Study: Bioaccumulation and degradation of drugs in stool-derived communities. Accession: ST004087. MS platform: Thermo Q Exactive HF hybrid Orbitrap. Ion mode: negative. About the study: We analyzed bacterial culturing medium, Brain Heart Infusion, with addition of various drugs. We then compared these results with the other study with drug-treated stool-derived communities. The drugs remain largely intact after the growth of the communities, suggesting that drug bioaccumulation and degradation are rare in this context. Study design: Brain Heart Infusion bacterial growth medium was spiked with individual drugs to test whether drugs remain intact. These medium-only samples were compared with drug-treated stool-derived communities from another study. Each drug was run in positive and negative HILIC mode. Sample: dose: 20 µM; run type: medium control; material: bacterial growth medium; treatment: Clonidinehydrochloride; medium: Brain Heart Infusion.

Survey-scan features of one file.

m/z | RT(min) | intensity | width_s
153.066 | 2.12 | 3.9e5 | 2
264.088 | 2.12 | 3.7e5 | 3
671.306 | 2.12 | 3.3e5 | 3
299.144 | 2.12 | 2.5e5 | 3
281.125 | 2.12 | 2.0e5 | 2
385.246 | 2.12 | 1.7e5 | 3
443.178 | 2.12 | 1.6e5 | 2
429.218 | 2.12 | 1.6e5 | 4
125.035 | 2.12 | 1.6e5 | 3
454.232 | 2.12 | 1.5e5 | 3
139.984 | 2.13 | 1.1e6 | 3
342.167 | 2.13 | 9.6e5 | 2
334.118 | 2.13 | 4.3e5 | 3
358.181 | 2.13 | 3.9e5 | 6
203.067 | 2.13 | 3.0e5 | 5
214.072 | 2.13 | 2.4e5 | 5
188.056 | 2.13 | 2.3e5 | 4
348.193 | 2.13 | 2.2e5 | 3
412.134 | 2.13 | 2.1e5 | 3
440.201 | 2.13 | 2.0e5 | 3
392.220 | 2.13 | 1.6e5 | 4
361.137 | 2.13 | 1.5e5 | 3
681.348 | 2.13 | 1.2e5 | 3
314.184 | 2.14 | 1.2e6 | 2
219.008 | 2.14 | 4.7e5 | 3
322.131 | 2.14 | 3.4e5 | 2
128.959 | 2.14 | 1.8e5 | 9
362.209 | 2.14 | 1.4e5 | 2
302.162 | 2.14 | 1.3e5 | 2
587.330 | 2.14 | 1.3e5 | 3
295.112 | 2.15 | 7.2e5 | 3
526.234 | 2.15 | 3.3e5 | 3
317.135 | 2.15 | 1.9e5 | 3
195.114 | 2.15 | 1.8e5 | 2
302.151 | 2.15 | 5.2e5 | 2
415.220 | 2.15 | 1.5e5 | 5
344.146 | 2.16 | 7.5e5 | 3
424.184 | 2.16 | 4.0e5 | 2
333.029 | 2.16 | 3.0e5 | 2
477.272 | 2.16 | 2.3e5 | 3
112.962 | 2.16 | 2.2e5 | 4
215.140 | 2.16 | 2.1e5 | 2
367.163 | 2.16 | 1.7e5 | 2
536.263 | 2.16 | 1.7e5 | 2
280.083 | 2.16 | 1.6e5 | 3
222.044 | 2.16 | 1.2e5 | 2
437.277 | 2.17 | 9.9e5 | 5
197.012 | 2.17 | 6.9e5 | 5
233.038 | 2.17 | 6.5e5 | 2
296.100 | 2.17 | 5.8e5 | 2
360.195 | 2.17 | 5.4e5 | 4
246.098 | 2.17 | 2.7e5 | 6
603.266 | 2.17 | 2.6e5 | 2
579.352 | 2.17 | 2.5e5 | 1
552.268 | 2.17 | 2.2e5 | 2
461.162 | 2.17 | 2.1e5 | 2
439.208 | 2.17 | 1.9e5 | 4
331.081 | 2.17 | 1.8e5 | 2
399.262 | 2.17 | 1.6e5 | 4
470.214 | 2.17 | 1.5e5 | 2
535.278 | 2.17 | 1.3e5 | 2
443.288 | 2.17 | 1.2e5 | 3
197.066 | 2.17 | 4.7e5 | 3
343.149 | 2.17 | 2.9e5 | 1
233.043 | 2.17 | 2.5e5 | 2
463.269 | 2.17 | 2.3e5 | 2
431.230 | 2.17 | 1.6e5 | 7
655.384 | 2.17 | 1.3e5 | 2
284.114 | 2.17 | 1.2e5 | 3
151.061 | 2.18 | 6.0e5 | 3
219.089 | 2.18 | 2.4e5 | 2
522.330 | 2.18 | 2.1e5 | 4
116.071 | 2.19 | 7.9e5 | 21
133.015 | 2.19 | 2.9e5 | 2
151.039 | 2.19 | 1.6e5 | 2
209.833 | 2.19 | 5.5e5 | 2
256.822 | 2.19 | 4.9e5 | 2
486.203 | 2.19 | 4.4e5 | 2
253.827 | 2.19 | 4.2e5 | 2
196.811 | 2.19 | 3.5e5 | 3
219.845 | 2.19 | 3.5e5 | 2
258.819 | 2.19 | 3.4e5 | 2
228.088 | 2.19 | 3.2e5 | 3
297.869 | 2.19 | 2.6e5 | 2
396.172 | 2.19 | 2.6e5 | 3
257.151 | 2.19 | 2.2e5 | 2
246.044 | 2.19 | 2.0e5 | 6
401.205 | 2.19 | 1.8e5 | 2
255.066 | 2.19 | 1.7e5 | 2
262.072 | 2.19 | 1.6e5 | 2
170.870 | 2.19 | 1.6e5 | 2
398.169 | 2.19 | 1.5e5 | 2
411.262 | 2.19 | 1.2e5 | 3
376.152 | 2.20 | 1.3e6 | 2
350.185 | 2.20 | 1.3e6 | 4
256.119 | 2.20 | 1.2e6 | 2
180.066 | 2.20 | 1.1e6 | 2
230.115 | 2.20 | 8.3e5 | 3
227.049 | 2.20 | 7.7e5 | 3
545.283 | 2.20 | 6.5e5 | 2
259.049 | 2.20 | 6.3e5 | 2
92.927 | 2.20 | 6.1e5 | 5
426.236 | 2.20 | 5.9e5 | 2
380.196 | 2.20 | 5.6e5 | 2
324.157 | 2.20 | 4.6e5 | 6
125.872 | 2.20 | 4.4e5 | 3
174.839 | 2.20 | 4.1e5 | 3
98.798 | 2.20 | 4.0e5 | 2
302.162 | 2.20 | 3.9e5 | 2
205.073 | 2.20 | 3.8e5 | 2
132.867 | 2.20 | 3.4e5 | 5
98.800 | 2.20 | 3.1e5 | 2
359.146 | 2.20 | 3.1e5 | 3
192.033 | 2.20 | 3.0e5 | 2
473.254 | 2.20 | 2.9e5 | 3
239.044 | 2.20 | 2.8e5 | 6
505.194 | 2.20 | 2.8e5 | 6
333.131 | 2.20 | 2.8e5 | 4
301.141 | 2.20 | 2.7e5 | 2
330.167 | 2.20 | 2.6e5 | 5
201.088 | 2.20 | 2.6e5 | 3
382.193 | 2.20 | 2.5e5 | 2
353.147 | 2.20 | 2.5e5 | 2
386.193 | 2.20 | 2.4e5 | 1
203.799 | 2.20 | 2.4e5 | 3
250.039 | 2.20 | 2.2e5 | 2
413.204 | 2.20 | 2.2e5 | 7
285.000 | 2.20 | 2.2e5 | 5
172.061 | 2.20 | 1.8e5 | 4
302.066 | 2.20 | 1.7e5 | 2
394.158 | 2.20 | 1.5e5 | 2
199.855 | 2.20 | 1.5e5 | 2
718.369 | 2.20 | 1.3e5 | 2
356.129 | 2.21 | 1.4e6 | 3
392.106 | 2.21 | 1.3e6 | 2
302.151 | 2.21 | 1.1e6 | 2
177.040 | 2.21 | 9.4e5 | 3
227.103 | 2.21 | 9.2e5 | 3
193.815 | 2.21 | 8.5e5 | 3
592.291 | 2.21 | 8.1e5 | 2
463.197 | 2.21 | 7.5e5 | 2
127.025 | 2.21 | 7.4e5 | 2
338.139 | 2.21 | 6.2e5 | 2
266.092 | 2.21 | 6.1e5 | 3
344.219 | 2.21 | 5.9e5 | 2
360.133 | 2.21 | 5.7e5 | 2
338.128 | 2.21 | 5.4e5 | 3
300.157 | 2.21 | 4.7e5 | 3
407.113 | 2.21 | 4.5e5 | 2
116.017 | 2.21 | 4.4e5 | 2
166.017 | 2.21 | 4.3e5 | 3
94.924 | 2.21 | 4.2e5 | 5
234.044 | 2.21 | 4.1e5 | 3
272.125 | 2.21 | 4.1e5 | 3
230.153 | 2.21 | 4.1e5 | 3
230.067 | 2.21 | 4.0e5 | 3
308.102 | 2.21 | 3.3e5 | 3
289.141 | 2.21 | 3.3e5 | 3
285.146 | 2.21 | 3.2e5 | 2
594.290 | 2.21 | 2.8e5 | 3
435.238 | 2.21 | 2.8e5 | 2
320.125 | 2.21 | 2.8e5 | 3
292.096 | 2.21 | 2.8e5 | 2
256.059 | 2.21 | 2.7e5 | 2
469.230 | 2.21 | 2.7e5 | 3
293.091 | 2.21 | 2.6e5 | 3
301.070 | 2.21 | 2.4e5 | 3
397.246 | 2.21 | 2.4e5 | 6
283.082 | 2.21 | 2.2e5 | 2
83.529 | 2.21 | 2.0e5 | 3
491.215 | 2.21 | 1.9e5 | 2
266.129 | 2.21 | 1.9e5 | 3
66.284 | 2.21 | 1.8e5 | 3
317.006 | 2.21 | 1.8e5 | 2
384.169 | 2.21 | 1.5e5 | 3
475.254 | 2.21 | 1.4e5 | 3
402.118 | 2.22 | 1.4e6 | 2
427.185 | 2.22 | 1.4e6 | 4
427.220 | 2.22 | 8.7e5 | 2
687.421 | 2.22 | 7.4e5 | 3
210.931 | 2.22 | 7.2e5 | 2
132.946 | 2.22 | 6.6e5 | 4
159.845 | 2.22 | 5.6e5 | 4
316.151 | 2.22 | 5.3e5 | 5
482.298 | 2.22 | 5.0e5 | 2
183.015 | 2.22 | 4.5e5 | 3
602.332 | 2.22 | 4.5e5 | 2
227.033 | 2.22 | 4.2e5 | 2
185.165 | 2.22 | 3.8e5 | 3
172.842 | 2.22 | 3.7e5 | 5
274.141 | 2.22 | 3.7e5 | 2
651.326 | 2.22 | 3.5e5 | 3
483.246 | 2.22 | 3.3e5 | 5
269.037 | 2.22 | 3.0e5 | 2
168.832 | 2.22 | 2.5e5 | 4
320.135 | 2.22 | 2.3e5 | 2
157.862 | 2.22 | 2.3e5 | 5
154.868 | 2.22 | 2.2e5 | 3
551.285 | 2.22 | 2.2e5 | 3
78.958 | 2.22 | 2.1e5 | 3
135.894 | 2.22 | 2.1e5 | 3
340.125 | 2.22 | 1.9e5 | 2
74.536 | 2.22 | 1.9e5 | 2
74.535 | 2.22 | 1.8e5 | 2
336.133 | 2.22 | 1.7e5 | 3
185.031 | 2.22 | 1.7e5 | 4
66.283 | 2.22 | 1.7e5 | 3
213.088 | 2.22 | 1.5e5 | 5
83.530 | 2.22 | 1.4e5 | 3
134.894 | 2.22 | 1.3e6 | 4
155.865 | 2.22 | 9.7e5 | 4
557.333 | 2.22 | 6.2e5 | 1
453.195 | 2.22 | 5.4e5 | 3
264.099 | 2.22 | 2.6e5 | 3
302.558 | 2.22 | 2.4e5 | 2
219.008 | 2.22 | 2.4e5 | 2
468.246 | 2.22 | 1.6e5 | 5
315.075 | 2.22 | 1.3e5 | 3
336.170 | 2.23 | 1.4e6 | 5
153.868 | 2.23 | 1.2e6 | 5
326.115 | 2.23 | 4.1e5 | 3
136.891 | 2.23 | 4.1e5 | 3
142.972 | 2.23 | 3.8e5 | 3
174.946 | 2.23 | 3.5e5 | 3
193.979 | 2.23 | 3.0e5 | 2
455.191 | 2.23 | 2.8e5 | 2
292.136 | 2.23 | 2.3e5 | 2
252.942 | 2.23 | 1.9e5 | 2
125.945 | 2.23 | 1.3e5 | 3
82.971 | 2.24 | 1.1e6 | 3
290.139 | 2.24 | 6.1e5 | 3
368.102 | 2.24 | 5.6e5 | 3
70.945 | 2.24 | 5.4e5 | 3
332.126 | 2.24 | 5.0e5 | 4
327.135 | 2.24 | 4.5e5 | 2
72.942 | 2.24 | 4.5e5 | 3
372.144 | 2.24 | 3.9e5 | 2
140.975 | 2.24 | 3.6e5 | 3
328.113 | 2.24 | 3.3e5 | 2
87.972 | 2.24 | 2.7e5 | 3
363.112 | 2.24 | 2.4e5 | 2
89.969 | 2.24 | 1.9e5 | 3
370.099 | 2.24 | 1.9e5 | 3
329.127 | 2.24 | 1.1e6 | 3
231.098 | 2.24 | 4.3e5 | 4
428.189 | 2.24 | 3.0e5 | 4
159.029 | 2.24 | 2.4e5 | 3
265.083 | 2.24 | 2.0e5 | 2
200.067 | 2.25 | 8.6e5 | 3
221.024 | 2.25 | 7.2e5 | 2
217.030 | 2.25 | 6.7e5 | 5
227.069 | 2.25 | 5.6e5 | 3
170.056 | 2.25 | 5.5e5 | 2
238.041 | 2.25 | 5.5e5 | 2
334.177 | 2.25 | 4.8e5 | 3
215.082 | 2.25 | 3.6e5 | 2
290.104 | 2.25 | 2.8e5 | 2
319.094 | 2.25 | 2.6e5 | 4
154.849 | 2.25 | 2.4e5 | 2
279.099 | 2.25 | 2.3e5 | 3
425.193 | 2.25 | 2.3e5 | 3
164.876 | 2.25 | 2.2e5 | 3
247.039 | 2.25 | 1.8e5 | 2
193.090 | 2.25 | 1.3e5 | 2
330.113 | 2.26 | 1.1e6 | 3
182.031 | 2.26 | 9.9e5 | 5
299.101 | 2.26 | 7.3e5 | 2
370.154 | 2.26 | 6.4e5 | 3
488.262 | 2.26 | 6.2e5 | 3
373.177 | 2.26 | 5.2e5 | 2
362.186 | 2.26 | 5.2e5 | 5
164.796 | 2.26 | 5.0e5 | 5
429.182 | 2.26 | 4.7e5 | 4
247.049 | 2.26 | 4.4e5 | 2
423.181 | 2.26 | 3.8e5 | 3
221.033 | 2.26 | 3.8e5 | 2
228.037 | 2.26 | 3.8e5 | 3
254.067 | 2.26 | 3.3e5 | 2
152.002 | 2.26 | 3.1e5 | 2
247.076 | 2.26 | 3.0e5 | 1
320.102 | 2.26 | 2.7e5 | 2
212.056 | 2.26 | 2.1e5 | 5
146.045 | 2.26 | 1.8e5 | 5
161.416 | 2.26 | 1.7e5 | 4
163.424 | 2.26 | 1.6e5 | 4
279.075 | 2.26 | 1.5e5 | 3
378.203 | 2.26 | 1.4e5 | 3
479.265 | 2.26 | 1.3e5 | 3
117.018 | 2.27 | 1.4e6 | 4
205.839 | 2.27 | 1.3e6 | 1
207.836 | 2.27 | 1.3e6 | 1
369.178 | 2.27 | 1.2e6 | 2
286.141 | 2.27 | 9.6e5 | 2
245.114 | 2.27 | 8.9e5 | 2
252.057 | 2.27 | 7.9e5 | 2
366.180 | 2.27 | 7.5e5 | 2
379.148 | 2.27 | 6.2e5 | 2
231.932 | 2.27 | 6.0e5 | 1
209.834 | 2.27 | 5.2e5 | 2
407.151 | 2.27 | 4.7e5 | 2
253.827 | 2.27 | 4.1e5 | 1
527.192 | 2.27 | 3.9e5 | 2
442.232 | 2.27 | 3.4e5 | 1
330.167 | 2.27 | 3.0e5 | 2
164.002 | 2.27 | 2.8e5 | 2
449.181 | 2.27 | 2.7e5 | 5
462.246 | 2.27 | 2.3e5 | 2
88.003 | 2.27 | 2.2e5 | 3
134.865 | 2.27 | 2.0e5 | 6
112.040 | 2.27 | 2.0e5 | 2
495.206 | 2.27 | 1.9e5 | 2
180.899 | 2.27 | 1.3e5 | 2
216.036 | 2.27 | 1.3e5 | 3
229.083 | 2.27 | 1.3e5 | 2
215.067 | 2.27 | 6.1e5 | 2
158.082 | 2.27 | 5.4e5 | 17
466.231 | 2.27 | 3.1e5 | 2
183.082 | 2.27 | 2.1e5 | 7
332.165 | 2.27 | 1.9e5 | 3
105.018 | 2.27 | 1.6e5 | 3
443.288 | 2.27 | 1.5e5 | 4
68.995 | 2.28 | 9.7e5 | 3
457.163 | 2.28 | 3.8e5 | 2
196.072 | 2.28 | 3.0e5 | 4
95.807 | 2.28 | 2.8e5 | 2
415.202 | 2.28 | 2.5e5 | 4
253.094 | 2.28 | 2.3e5 | 2
456.237 | 2.28 | 2.1e5 | 2
364.185 | 2.28 | 2.1e5 | 7
315.212 | 2.28 | 1.7e5 | 2
222.088 | 2.28 | 1.7e5 | 2
406.118 | 2.29 | 1.3e6 | 2
445.129 | 2.29 | 1.2e6 | 1
238.004 | 2.29 | 1.1e6 | 2
184.072 | 2.29 | 8.4e5 | 4
279.013 | 2.29 | 8.0e5 | 2
241.038 | 2.29 | 6.2e5 | 2
551.320 | 2.29 | 4.8e5 | 4
360.977 | 2.29 | 4.6e5 | 1
165.068 | 2.29 | 4.5e5 | 2
120.927 | 2.29 | 4.4e5 | 4
208.114 | 2.29 | 4.4e5 | 2
303.168 | 2.29 | 3.9e5 | 3
116.050 | 2.29 | 3.8e5 | 2
249.088 | 2.29 | 3.6e5 | 2
240.002 | 2.29 | 3.4e5 | 2
236.104 | 2.29 | 3.1e5 | 2
405.927 | 2.29 | 2.9e5 | 2
95.809 | 2.29 | 2.1e5 | 2
444.938 | 2.29 | 2.0e5 | 2
490.079 | 2.29 | 5.0e5 | 2
451.068 | 2.29 | 4.6e5 | 2
210.077 | 2.29 | 3.7e5 | 3
574.040 | 2.29 | 3.7e5 | 2
310.002 | 2.29 | 3.0e5 | 2
529.090 | 2.29 | 2.5e5 | 2
62.008 | 2.29 | 2.3e5 | 3
489.889 | 2.29 | 2.1e5 | 2
292.076 | 2.29 | 2.0e5 | 2
163.482 | 2.29 | 1.9e5 | 2
417.226 | 2.30 | 1.2e6 | 2
499.917 | 2.30 | 7.4e5 | 2
454.967 | 2.30 | 6.0e5 | 2
242.078 | 2.30 | 5.1e5 | 2
238.131 | 2.30 | 4.1e5 | 2
288.084 | 2.30 | 3.7e5 | 3
501.916 | 2.30 | 3.1e5 | 2
538.929 | 2.30 | 2.4e5 | 2
543.190 | 2.30 | 2.4e5 | 2
62.009 | 2.30 | 2.3e5 | 2
551.153 | 2.30 | 2.1e5 | 2
288.851 | 2.30 | 2.1e5 | 5
325.000 | 2.30 | 2.1e5 | 2
375.108 | 2.30 | 1.7e5 | 2
384.155 | 2.30 | 1.7e5 | 3
72.008 | 2.30 | 1.3e5 | 2
291.146 | 2.31 | 1.4e6 | 2
397.246 | 2.31 | 8.3e5 | 4
431.230 | 2.31 | 6.0e5 | 3
337.152 | 2.31 | 4.6e5 | 2
583.879 | 2.31 | 4.1e5 | 2
333.122 | 2.31 | 3.6e5 | 1
410.170 | 2.31 | 3.3e5 | 3
342.178 | 2.31 | 2.4e5 | 2
667.842 | 2.31 | 2.3e5 | 2
211.062 | 2.31 | 2.1e5 | 2
257.068 | 2.31 | 2.1e5 | 2
372.813 | 2.31 | 2.0e5 | 4
392.194 | 2.31 | 1.6e5 | 2
144.045 | 2.31 | 1.3e5 | 3
312.193 | 2.31 | 1.3e5 | 3
151.061 | 2.31 | 1.4e6 | 5
291.099 | 2.31 | 1.1e6 | 2
363.179 | 2.31 | 1.0e6 | 3
247.112 | 2.31 | 7.5e5 | 3
409.184 | 2.31 | 5.5e5 | 3
298.010 | 2.31 | 5.3e5 | 2
425.204 | 2.31 | 4.7e5 | 3
214.919 | 2.31 | 2.9e5 | 3
375.060 | 2.31 | 2.3e5 | 2
